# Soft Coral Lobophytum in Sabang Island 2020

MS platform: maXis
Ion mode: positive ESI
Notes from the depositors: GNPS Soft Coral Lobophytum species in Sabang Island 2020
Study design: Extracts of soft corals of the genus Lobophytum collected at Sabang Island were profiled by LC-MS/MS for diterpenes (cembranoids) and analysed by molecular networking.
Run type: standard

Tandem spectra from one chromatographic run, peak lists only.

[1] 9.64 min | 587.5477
163.1252 (1)  165.0260 (2)  177.1062 (2)  193.0596 (2)  209.0580 (1)  216.9065 (2)  319.1031 (1)  341.2039 (2)  529.4767 (3)  558.0125 (2)  585.4822 (11)  585.5455 (1)  586.0447 (2)  587.5469 (100)

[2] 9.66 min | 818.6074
86.0633 (6)  146.9572 (26)  184.0528 (11)  613.5568 (12)  614.5581 (7)  635.5377 (27)  636.5410 (15)  637.5455 (3)  759.5321 (100)  760.5370 (48)  761.5400 (14)  762.5393 (2)  815.6530 (2)  818.6071 (71)

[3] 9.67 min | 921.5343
305.9687 (31)  593.1937 (7)  625.2214 (100)  626.2249 (35)  627.2190 (30)  628.2198 (10)  642.2289 (9)  643.2325 (41)  644.2339 (17)  645.2288 (14)  903.5227 (10)  918.5303 (25)  919.5365 (17)  921.5316 (13)

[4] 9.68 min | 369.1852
123.0103 (46)  135.0912 (27)  177.0666 (30)  181.0243 (30)  183.0435 (39)  184.8681 (30)  235.1118 (27)  237.0981 (35)  284.8088 (28)  295.1385 (60)  309.1550 (35)  349.1922 (27)  367.1668 (100)  367.2001 (50)

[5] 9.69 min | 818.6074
85.0675 (3)  86.0625 (7)  146.9568 (24)  184.0526 (9)  613.5558 (14)  614.5577 (8)  635.5378 (35)  636.5409 (14)  637.5369 (3)  759.5334 (100)  760.5369 (56)  761.5409 (15)  762.5427 (4)  818.6058 (73)

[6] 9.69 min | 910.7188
104.0780 (9)  132.0760 (3)  207.9791 (2)  576.2980 (2)  591.2685 (4)  612.5199 (2)  667.5877 (2)  759.6111 (2)  768.5916 (2)  907.5311 (2)  907.6852 (2)  907.7569 (2)  908.7471 (3)  910.7162 (100)

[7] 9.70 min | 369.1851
123.0145 (49)  165.0296 (28)  173.0700 (26)  177.0640 (26)  181.0631 (32)  184.8706 (100)  211.0718 (26)  237.0917 (87)  247.1522 (27)  251.1109 (32)  311.1335 (53)  367.1138 (28)  367.1639 (43)  367.1985 (44)

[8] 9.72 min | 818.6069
86.0624 (6)  146.9571 (23)  184.0515 (7)  355.0584 (4)  613.5563 (10)  614.5579 (6)  635.5359 (28)  636.5412 (16)  637.5475 (4)  759.5328 (100)  760.5355 (46)  761.5399 (12)  815.6483 (4)  818.6052 (61)

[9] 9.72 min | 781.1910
184.0524 (1)  300.0544 (1)  355.0598 (2)  356.0606 (1)  357.0620 (2)  360.0195 (1)  361.0164 (1)  373.0910 (1)  447.2786 (1)  777.6548 (1)  778.6694 (2)  779.5194 (2)  779.6353 (1)  781.1899 (100)

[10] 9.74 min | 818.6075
86.0625 (7)  127.1210 (2)  146.9569 (22)  184.0529 (11)  613.5533 (13)  614.5594 (5)  635.5378 (29)  636.5405 (13)  637.5427 (3)  759.5324 (100)  760.5364 (48)  761.5367 (15)  815.6680 (2)  818.6069 (63)

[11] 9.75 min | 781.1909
147.0905 (2)  163.0499 (2)  184.0505 (4)  184.8672 (2)  196.0538 (3)  355.0586 (2)  356.0630 (3)  357.0549 (3)  376.2482 (2)  451.2464 (2)  777.6617 (5)  778.6705 (7)  779.6508 (3)  781.1912 (100)

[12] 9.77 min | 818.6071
85.0667 (4)  86.0621 (4)  146.9573 (24)  184.0517 (11)  613.5562 (14)  614.5639 (5)  635.5375 (28)  636.5411 (12)  637.5414 (4)  759.5327 (100)  760.5356 (45)  761.5396 (14)  815.6527 (3)  818.6064 (66)

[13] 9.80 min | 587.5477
195.0821 (2)  211.0787 (2)  237.0967 (3)  269.1186 (2)  281.1209 (3)  293.1309 (2)  295.1432 (2)  329.1497 (2)  558.0229 (2)  585.2742 (2)  585.3262 (2)  585.4193 (2)  585.4829 (6)  587.5461 (100)

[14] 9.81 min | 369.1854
107.0545 (49)  121.0350 (41)  123.0146 (49)  165.0310 (42)  179.0483 (51)  179.0811 (80)  181.0634 (40)  184.8672 (100)  185.8660 (51)  197.0577 (81)  223.0764 (48)  237.0912 (80)  367.1644 (86)  367.2002 (74)

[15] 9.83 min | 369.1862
123.0121 (49)  123.0562 (35)  139.0451 (39)  177.0699 (30)  179.0822 (40)  181.0684 (64)  184.8675 (100)  185.8680 (30)  197.0607 (49)  209.0607 (34)  223.0768 (38)  235.1148 (48)  237.0903 (77)  367.1625 (62)

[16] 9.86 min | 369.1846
123.0142 (46)  137.0319 (20)  179.0473 (52)  179.0826 (31)  183.0441 (42)  184.8692 (26)  201.1039 (25)  208.0518 (20)  209.0606 (74)  223.0728 (39)  237.0947 (73)  295.1407 (44)  311.1643 (27)  367.1625 (100)

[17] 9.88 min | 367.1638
177.0688 (30)  179.0807 (39)  181.0601 (65)  183.0436 (28)  193.0581 (28)  237.0943 (72)  251.1058 (30)  279.1074 (29)  284.2816 (48)  293.1190 (40)  307.1431 (30)  365.1494 (31)  365.1817 (100)  367.1678 (62)

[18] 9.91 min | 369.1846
95.0541 (47)  123.0136 (84)  151.0511 (42)  165.0270 (43)  179.0423 (47)  179.0815 (100)  181.0630 (95)  184.8693 (96)  185.8682 (36)  209.0564 (55)  221.0968 (40)  223.0784 (58)  237.0932 (73)  367.2020 (45)

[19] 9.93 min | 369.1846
97.0318 (54)  123.0136 (51)  124.9920 (69)  179.0450 (48)  179.0815 (46)  181.0605 (64)  184.8674 (53)  207.0832 (77)  209.0573 (70)  223.0759 (96)  237.0960 (100)  239.0739 (57)  295.1365 (93)  367.1564 (46)

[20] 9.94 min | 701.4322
123.0144 (3)  181.0619 (3)  255.1962 (5)  317.1979 (8)  341.1982 (4)  409.3758 (3)  613.5585 (4)  698.4892 (22)  698.9910 (12)  699.2996 (4)  699.3696 (3)  699.4977 (12)  699.5688 (6)  701.4332 (100)

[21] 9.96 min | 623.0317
329.9487 (5)  331.9434 (9)  351.9511 (7)  393.9635 (18)  413.9724 (10)  415.9661 (10)  455.9813 (16)  475.9905 (17)  477.9863 (32)  478.9817 (5)  540.0046 (82)  541.0055 (10)  558.0156 (27)  623.0317 (100)

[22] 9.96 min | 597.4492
123.0136 (3)  195.0775 (5)  197.0641 (4)  209.0593 (4)  235.1165 (5)  237.0917 (4)  311.2957 (4)  339.1357 (3)  341.1986 (11)  594.5896 (3)  595.2919 (4)  595.3616 (5)  595.4335 (8)  597.4493 (100)

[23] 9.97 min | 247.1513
107.0317 (5)  118.9437 (6)  124.0592 (100)  125.0608 (12)  133.9377 (4)  137.9538 (4)  148.0624 (25)  149.0597 (4)  206.1260 (4)  218.1105 (4)

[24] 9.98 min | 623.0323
269.9239 (6)  289.9296 (7)  331.9451 (10)  351.9521 (6)  393.9637 (20)  413.9710 (15)  415.9667 (17)  455.9817 (17)  475.9894 (18)  477.9851 (31)  540.0044 (89)  541.0080 (11)  558.0145 (30)  623.0310 (100)

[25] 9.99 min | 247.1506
80.9125 (5)  83.0247 (7)  107.0305 (6)  124.0592 (100)  125.0626 (10)  138.9547 (4)  148.0624 (12)  149.0689 (5)  163.0739 (7)  165.0911 (7)  188.0578 (4)  189.0676 (4)  189.0962 (4)

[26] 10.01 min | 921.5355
305.9703 (9)  593.1966 (5)  625.2212 (100)  626.2252 (41)  627.2203 (36)  628.2252 (11)  642.2248 (9)  643.2339 (38)  644.2321 (18)  645.2294 (13)  903.5225 (12)  904.5247 (7)  905.5261 (6)  921.5384 (11)

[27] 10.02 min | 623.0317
289.9309 (6)  331.9444 (8)  351.9504 (8)  393.9640 (17)  413.9731 (11)  415.9660 (9)  455.9822 (14)  457.9796 (6)  475.9883 (18)  477.9856 (31)  540.0037 (78)  541.0081 (13)  558.0135 (26)  623.0323 (100)

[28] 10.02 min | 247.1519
83.0265 (3)  107.0293 (13)  108.0540 (3)  124.0594 (100)  125.0644 (3)  136.9559 (4)  148.0625 (19)  149.0650 (5)  165.0888 (11)  170.9561 (3)  187.0432 (3)  187.0778 (3)  189.0957 (4)  201.0925 (4)

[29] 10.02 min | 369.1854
123.0166 (38)  163.0535 (49)  179.0822 (51)  181.0653 (92)  183.0399 (55)  193.0622 (52)  195.0780 (48)  209.0633 (67)  223.0771 (100)  237.0979 (88)  295.1401 (59)  309.1204 (68)  367.1606 (58)  367.1972 (72)

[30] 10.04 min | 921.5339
305.9699 (9)  593.1899 (8)  625.2217 (100)  626.2236 (40)  627.2189 (37)  628.2207 (11)  642.2237 (8)  643.2314 (41)  644.2344 (20)  645.2294 (16)  903.5191 (10)  904.5241 (7)  905.5232 (6)  921.5335 (12)

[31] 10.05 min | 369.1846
123.0143 (75)  181.0619 (54)  183.0407 (67)  184.8680 (48)  209.0618 (66)  219.0818 (35)  223.0767 (60)  237.0906 (100)  265.1229 (44)  279.1035 (32)  309.1535 (44)  367.1651 (54)  367.2030 (43)  367.2343 (36)

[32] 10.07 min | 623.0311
290.9135 (7)  331.9447 (12)  351.9497 (7)  393.9634 (20)  413.9679 (13)  415.9673 (10)  455.9821 (16)  457.9789 (7)  475.9883 (17)  477.9847 (31)  540.0055 (77)  541.0087 (12)  558.0170 (31)  623.0306 (100)

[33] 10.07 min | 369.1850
123.0127 (43)  165.0273 (27)  179.0453 (74)  179.0850 (39)  181.0626 (100)  183.0407 (52)  209.0601 (50)  223.0806 (74)  237.0983 (76)  279.1528 (24)  293.1216 (35)  309.1563 (34)  367.1602 (41)  367.2022 (48)

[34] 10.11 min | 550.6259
123.0133 (1)  177.0680 (1)  179.0462 (1)  209.0591 (2)  211.0764 (1)  237.0902 (1)  239.1084 (1)  251.1116 (1)  295.1352 (1)  296.3159 (4)  298.3313 (2)  534.5986 (1)  547.3281 (2)  550.6259 (100)

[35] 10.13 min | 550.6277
123.0136 (2)  193.0652 (1)  209.0615 (1)  223.0805 (1)  235.0763 (2)  235.1148 (2)  265.0835 (1)  296.3198 (5)  297.3214 (2)  298.3324 (3)  405.2197 (1)  534.5971 (2)  548.3568 (2)  550.6260 (100)

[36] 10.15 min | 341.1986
109.0355 (5)  111.0870 (6)  139.0490 (5)  155.0459 (8)  155.1200 (5)  183.0417 (7)  191.0496 (5)  197.0599 (8)  209.0598 (14)  301.0575 (8)  339.1311 (8)  339.1822 (14)  341.2004 (100)

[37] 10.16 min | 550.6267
123.0130 (2)  179.0865 (1)  181.0608 (2)  195.0797 (1)  207.0817 (2)  209.0566 (2)  237.0946 (2)  296.3188 (5)  298.3341 (3)  299.3380 (1)  323.1334 (2)  447.2160 (1)  547.3842 (1)  550.6269 (100)

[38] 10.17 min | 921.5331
305.9689 (8)  625.2220 (100)  626.2251 (42)  627.2198 (38)  628.2207 (11)  642.2243 (10)  643.2320 (49)  644.2329 (22)  645.2297 (17)  903.5245 (9)  904.5241 (6)  918.5394 (7)  919.5328 (7)  921.5344 (14)

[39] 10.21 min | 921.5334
305.9680 (12)  625.2211 (100)  626.2249 (38)  627.2198 (37)  628.2202 (13)  642.2220 (9)  643.2329 (75)  644.2306 (23)  645.2329 (20)  646.2377 (10)  903.5224 (8)  905.5306 (8)  918.5309 (8)  921.5305 (16)

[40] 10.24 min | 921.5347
305.9709 (12)  583.2120 (8)  625.2204 (100)  626.2240 (40)  627.2207 (30)  628.2194 (14)  642.2282 (10)  643.2314 (63)  644.2324 (25)  645.2303 (30)  903.5248 (10)  918.5294 (10)  919.5386 (10)  921.5353 (23)

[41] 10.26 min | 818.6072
146.9575 (29)  184.0520 (8)  355.0638 (5)  613.5574 (11)  614.5560 (5)  635.5376 (24)  636.5398 (13)  759.5327 (100)  760.5364 (49)  761.5364 (8)  814.6485 (6)  815.6562 (11)  816.6558 (9)  818.6075 (65)

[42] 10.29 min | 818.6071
86.0631 (5)  146.9562 (18)  184.0534 (10)  224.1903 (4)  613.5571 (13)  614.5610 (9)  635.5382 (25)  636.5391 (16)  759.5323 (100)  760.5363 (49)  761.5378 (13)  815.6547 (15)  816.6522 (15)  818.6060 (69)

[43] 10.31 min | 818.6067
86.0625 (8)  128.1168 (5)  146.9561 (37)  224.1832 (10)  613.5550 (16)  635.5387 (37)  636.5432 (13)  759.5324 (100)  760.5378 (41)  761.5316 (8)  815.6541 (18)  816.5647 (5)  816.6608 (10)  818.6079 (71)

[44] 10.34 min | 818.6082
146.9561 (21)  184.0561 (5)  437.2025 (6)  613.5599 (6)  614.5616 (7)  635.5402 (26)  636.5396 (7)  759.5314 (100)  760.5355 (46)  761.5420 (15)  814.6342 (5)  815.6547 (19)  816.6622 (10)  818.6073 (66)

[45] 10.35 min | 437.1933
123.0125 (11)  137.0324 (7)  193.0611 (7)  195.0788 (6)  209.0595 (8)  221.0990 (6)  237.0921 (7)  237.1266 (6)  279.1466 (6)  379.2031 (6)  435.1925 (12)  435.2312 (8)  435.2757 (7)  437.1916 (100)

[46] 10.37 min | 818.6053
146.9565 (29)  184.0518 (8)  224.1822 (5)  613.5559 (16)  614.5574 (5)  635.5347 (30)  636.5397 (16)  759.5316 (100)  760.5353 (56)  761.5428 (19)  815.5920 (8)  815.6506 (15)  816.6682 (10)  818.6039 (85)

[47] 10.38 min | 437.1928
123.0144 (10)  123.0523 (6)  124.9937 (6)  193.0632 (6)  195.0821 (5)  209.0597 (9)  237.0924 (9)  267.1050 (9)  293.1227 (7)  351.2047 (5)  435.1904 (14)  435.2324 (9)  435.2710 (7)  437.1893 (100)

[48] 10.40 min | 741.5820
184.0506 (6)  195.0766 (3)  315.1810 (25)  316.1904 (4)  331.1761 (11)  332.1846 (3)  333.1923 (24)  334.2005 (3)  335.1689 (3)  437.1897 (3)  724.5756 (3)  738.6544 (4)  739.5618 (22)  741.5816 (100)

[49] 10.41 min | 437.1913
137.0279 (7)  137.0721 (7)  193.0649 (7)  209.0613 (16)  223.0763 (10)  235.1142 (7)  237.0927 (11)  251.0798 (8)  267.1075 (10)  279.1435 (6)  435.1952 (17)  435.2298 (16)  435.2646 (10)  437.1897 (100)

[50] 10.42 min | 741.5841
237.0936 (3)  315.1824 (41)  316.1855 (6)  331.1812 (10)  333.1935 (26)  334.1941 (5)  723.5692 (4)  725.5817 (3)  738.6664 (3)  739.3782 (3)  739.5092 (3)  739.5663 (16)  739.6609 (4)  741.5812 (100)

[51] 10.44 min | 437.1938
123.0146 (8)  134.9767 (6)  177.0671 (6)  181.0592 (6)  193.0623 (8)  209.0600 (21)  223.0743 (7)  235.1148 (7)  237.0920 (7)  323.1360 (9)  379.1944 (7)  435.1970 (16)  435.2292 (12)  437.1892 (100)

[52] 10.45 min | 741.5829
209.0610 (2)  315.1810 (25)  316.1869 (7)  331.1784 (7)  332.1789 (2)  333.1939 (23)  334.2018 (3)  437.1874 (3)  723.5761 (4)  739.4340 (3)  739.4891 (3)  739.5658 (14)  739.6302 (5)  741.5822 (100)

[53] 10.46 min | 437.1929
179.0820 (10)  193.0626 (9)  209.0605 (11)  223.0767 (8)  235.1146 (10)  237.0949 (11)  249.0927 (6)  333.1938 (7)  375.2074 (10)  434.2581 (7)  435.1936 (10)  435.2306 (19)  435.2660 (9)  437.1899 (100)

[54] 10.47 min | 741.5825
237.0948 (4)  315.1823 (40)  316.1826 (5)  331.1770 (14)  333.1937 (29)  334.1967 (6)  437.1901 (3)  723.5734 (6)  724.5739 (6)  738.6626 (4)  739.3633 (4)  739.5639 (14)  739.6904 (4)  741.5821 (100)

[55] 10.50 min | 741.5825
184.0532 (2)  237.0962 (3)  315.1820 (49)  316.1863 (7)  331.1779 (15)  332.1808 (5)  333.1945 (20)  334.1957 (5)  437.1849 (3)  723.5787 (3)  724.5753 (3)  739.3922 (3)  739.5661 (18)  741.5825 (100)

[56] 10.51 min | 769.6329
184.0514 (11)  205.0650 (9)  206.0708 (3)  267.1056 (2)  371.2472 (8)  387.2426 (6)  388.2507 (3)  389.2592 (4)  513.3886 (3)  723.6780 (2)  766.6263 (3)  767.6160 (5)  767.6627 (3)  769.6323 (100)

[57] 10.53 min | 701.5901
83.0508 (52)  97.0689 (74)  147.0924 (48)  149.1074 (32)  159.0949 (30)  161.1108 (35)  163.1248 (35)  203.1600 (41)  255.1951 (60)  311.2639 (63)  312.2646 (28)  409.3786 (56)  645.3687 (100)  646.3718 (36)

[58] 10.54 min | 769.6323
184.0531 (10)  205.0640 (7)  361.2265 (2)  371.2491 (7)  387.2456 (4)  437.1830 (2)  513.3876 (3)  514.3948 (2)  722.6687 (2)  753.6227 (3)  767.6005 (3)  767.6453 (4)  767.7178 (2)  769.6338 (100)

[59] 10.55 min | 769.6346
184.0533 (9)  205.0649 (15)  323.1340 (2)  361.2250 (2)  371.2483 (9)  387.2470 (4)  389.2610 (4)  485.3522 (2)  565.5645 (2)  753.6169 (2)  766.6746 (2)  767.6456 (3)  767.7230 (3)  769.6315 (100)

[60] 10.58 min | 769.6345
184.0539 (7)  205.0655 (6)  361.2253 (2)  371.2440 (4)  387.2437 (5)  388.2460 (3)  389.2584 (4)  513.3871 (4)  709.5128 (2)  766.6495 (3)  767.5533 (2)  767.6116 (5)  767.7022 (3)  769.6324 (100)
